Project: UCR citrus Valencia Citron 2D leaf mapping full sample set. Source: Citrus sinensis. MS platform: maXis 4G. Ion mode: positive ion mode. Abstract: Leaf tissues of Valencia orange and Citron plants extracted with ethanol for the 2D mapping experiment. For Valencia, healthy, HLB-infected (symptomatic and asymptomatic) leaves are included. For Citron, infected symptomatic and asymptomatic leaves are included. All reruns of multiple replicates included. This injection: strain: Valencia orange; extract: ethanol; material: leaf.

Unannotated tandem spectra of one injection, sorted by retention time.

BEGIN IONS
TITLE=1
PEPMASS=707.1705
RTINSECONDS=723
223.0598 5
226.0441 6
227.0294 4
266.9910 5
285.9930 5
292.9983 4
297.0771 4
301.0631 6
429.0831 6
707.1672 100
END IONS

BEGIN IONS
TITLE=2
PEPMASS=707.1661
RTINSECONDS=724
223.0593 2
225.0409 2
226.0458 2
356.0606 2
373.0857 3
373.1124 2
429.1027 2
446.1116 2
447.1164 2
707.1644 100
END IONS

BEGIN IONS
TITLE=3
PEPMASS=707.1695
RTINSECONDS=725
123.1167 7
132.9893 7
157.8919 6
223.0636 14
285.0238 6
286.9635 7
408.9051 7
641.9415 7
694.5771 7
707.1671 100
END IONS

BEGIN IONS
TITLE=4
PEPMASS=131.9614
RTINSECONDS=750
121.9647 100
123.9651 9
131.9576 25
END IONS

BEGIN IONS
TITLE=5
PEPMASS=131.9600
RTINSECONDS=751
120.0243 11
121.9658 100
122.0619 3
131.9602 24
END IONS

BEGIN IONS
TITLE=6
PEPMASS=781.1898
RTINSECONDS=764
225.0605 6
285.0243 7
299.0644 13
300.0663 6
355.0675 7
356.0385 6
356.0729 5
371.1003 8
447.1201 8
781.1890 100
END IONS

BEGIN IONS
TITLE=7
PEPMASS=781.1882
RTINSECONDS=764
225.0440 3
267.0005 3
356.0733 3
371.1034 5
372.1031 4
373.0941 4
446.1114 4
447.1203 4
504.1075 4
781.1857 100
END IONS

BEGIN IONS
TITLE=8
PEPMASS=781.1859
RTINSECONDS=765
299.0615 5
301.0594 4
355.0681 6
356.0822 4
359.0263 4
371.1015 4
372.1031 4
374.1069 4
447.1177 5
781.1887 100
END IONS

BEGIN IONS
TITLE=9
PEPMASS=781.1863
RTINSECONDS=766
108.0877 5
223.0511 9
283.0345 8
299.0642 9
371.1015 10
372.1041 10
373.0780 9
445.1205 6
680.9871 6
781.1830 100
END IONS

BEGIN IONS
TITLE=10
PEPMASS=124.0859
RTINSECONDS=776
107.0604 1
124.0861 100
END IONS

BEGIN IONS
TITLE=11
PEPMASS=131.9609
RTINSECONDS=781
108.5191 25
121.9647 100
131.9578 5
END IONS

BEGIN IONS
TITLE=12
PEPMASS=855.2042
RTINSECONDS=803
285.0081 13
299.0627 13
355.0672 18
356.0642 11
357.0651 8
371.0991 21
372.1015 11
373.1008 17
374.0997 10
855.2059 100
END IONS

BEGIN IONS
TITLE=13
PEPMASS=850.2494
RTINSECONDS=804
223.0578 40
225.0414 77
281.0511 43
285.0056 36
299.0630 83
355.0661 86
359.0262 58
371.1027 100
446.1301 37
447.1224 40
END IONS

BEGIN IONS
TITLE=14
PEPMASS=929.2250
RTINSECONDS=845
225.0412 12
285.0094 13
299.0626 21
355.0699 28
371.1040 15
372.0935 15
373.0893 11
445.1180 12
447.1196 18
929.2215 100
END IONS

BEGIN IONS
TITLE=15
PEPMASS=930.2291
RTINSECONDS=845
285.0054 10
300.0640 13
355.0723 13
356.0698 9
357.0620 9
371.1031 17
372.1000 17
373.0956 23
430.0837 12
930.2297 100
END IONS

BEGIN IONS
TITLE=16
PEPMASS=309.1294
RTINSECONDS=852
90.9731 10
114.9568 10
148.0745 10
197.0863 10
215.9967 11
237.0423 10
244.9828 14
293.1449 10
306.9876 11
309.1331 100
END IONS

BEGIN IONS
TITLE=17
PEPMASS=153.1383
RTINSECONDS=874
111.0610 5
153.1384 100
END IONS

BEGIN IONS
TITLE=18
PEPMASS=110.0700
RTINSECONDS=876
88.0026 10
97.0093 7
110.0698 100
END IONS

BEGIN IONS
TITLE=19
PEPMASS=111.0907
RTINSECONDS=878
79.0000 8
83.0674 9
88.0034 53
97.0073 49
98.0081 47
100.0157 14
102.0087 11
106.0153 27
111.0897 100
END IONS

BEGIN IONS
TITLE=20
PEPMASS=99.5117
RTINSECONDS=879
78.9961 9
79.9945 7
83.9942 8
88.0042 46
89.0009 7
97.0093 100
98.0068 40
END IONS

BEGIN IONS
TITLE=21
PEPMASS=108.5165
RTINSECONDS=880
78.9962 6
79.9965 7
85.0058 7
88.0042 24
89.0002 6
91.9657 4
97.0086 11
97.9368 4
98.0125 100
100.0060 4
END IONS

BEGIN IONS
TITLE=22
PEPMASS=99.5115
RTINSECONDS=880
78.9984 9
79.9958 7
88.0036 74
89.0011 22
97.0092 100
98.0062 33
END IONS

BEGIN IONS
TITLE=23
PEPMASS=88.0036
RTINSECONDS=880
77.4991 54
81.6522 56
85.0026 54
88.0035 100
END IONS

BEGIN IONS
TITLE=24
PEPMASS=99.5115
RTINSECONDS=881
78.9980 13
79.9960 5
83.9951 3
88.0033 48
89.0006 19
97.0089 100
98.0053 21
END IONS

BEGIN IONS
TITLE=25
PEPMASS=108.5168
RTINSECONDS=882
77.0019 8
77.9977 10
87.0035 100
88.0051 7
89.0032 6
95.0121 11
96.0087 58
98.0136 19
99.0144 6
106.0347 8
END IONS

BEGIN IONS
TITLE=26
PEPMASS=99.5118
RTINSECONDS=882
75.9517 7
78.9989 20
87.0038 58
88.0040 100
89.0012 25
90.9494 7
93.0085 8
95.0611 7
97.0087 81
98.0075 30
END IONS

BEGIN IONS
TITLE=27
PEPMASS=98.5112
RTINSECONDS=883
77.9988 12
78.9985 4
87.0033 100
88.0042 11
90.9853 3
95.0097 8
96.0079 21
97.0084 40
END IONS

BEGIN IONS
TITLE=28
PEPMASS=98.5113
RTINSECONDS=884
77.9986 14
87.0037 100
88.0026 11
88.0209 3
90.9467 9
95.0087 4
96.0090 67
97.0079 30
END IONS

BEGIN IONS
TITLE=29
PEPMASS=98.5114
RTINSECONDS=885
76.0177 3
77.9988 23
86.0055 15
87.0034 100
87.0976 4
88.0021 16
90.9469 5
96.0080 71
97.0086 14
END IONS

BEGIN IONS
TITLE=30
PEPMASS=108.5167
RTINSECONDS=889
79.0196 5
85.0499 4
86.0066 15
87.0031 100
89.0097 3
96.0079 28
97.0277 14
97.9910 4
98.0147 10
106.0317 12
END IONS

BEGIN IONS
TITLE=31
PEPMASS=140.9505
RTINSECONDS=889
84.9604 18
89.9404 9
98.9740 33
113.9646 11
116.9857 21
118.0353 13
118.9423 17
128.9581 11
130.9647 12
140.9499 100
END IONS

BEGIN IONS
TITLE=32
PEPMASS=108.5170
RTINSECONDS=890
77.0008 23
77.9988 18
82.9932 9
86.0060 20
87.0038 100
96.0088 62
97.0311 10
98.0166 13
99.9474 12
106.0273 10
END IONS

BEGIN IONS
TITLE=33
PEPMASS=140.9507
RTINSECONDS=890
90.9455 12
98.9745 15
100.9428 12
109.0276 8
113.9603 18
116.9859 8
117.9395 10
117.9943 6
130.9595 10
140.9498 100
END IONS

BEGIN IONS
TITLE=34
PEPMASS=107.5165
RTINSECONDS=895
77.0027 42
86.0062 100
87.0036 52
88.0229 22
88.9290 13
96.0072 15
105.0173 31
END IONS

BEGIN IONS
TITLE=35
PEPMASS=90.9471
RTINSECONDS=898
77.9983 10
87.0031 100
90.9490 8
END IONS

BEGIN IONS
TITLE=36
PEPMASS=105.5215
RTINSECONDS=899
77.9993 26
82.9955 6
86.0071 17
87.0027 100
88.0034 17
89.0025 9
96.0088 58
97.0090 21
97.0969 6
99.9585 6
END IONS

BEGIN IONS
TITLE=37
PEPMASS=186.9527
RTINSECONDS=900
90.9483 21
98.9736 27
105.9346 35
116.9739 25
118.9406 100
128.9330 24
132.9590 25
136.9518 51
141.9592 23
163.9419 37
END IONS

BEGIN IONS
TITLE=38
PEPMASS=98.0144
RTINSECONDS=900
77.9968 9
81.9345 6
82.9960 7
86.0059 9
87.0039 100
87.0578 4
88.0043 19
90.9484 23
90.9875 4
96.0102 36
END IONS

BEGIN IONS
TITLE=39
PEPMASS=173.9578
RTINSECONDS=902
84.9583 19
90.9461 78
113.9622 21
116.9725 17
132.9574 100
142.9508 25
149.9569 19
150.9686 46
153.9556 19
159.9439 19
END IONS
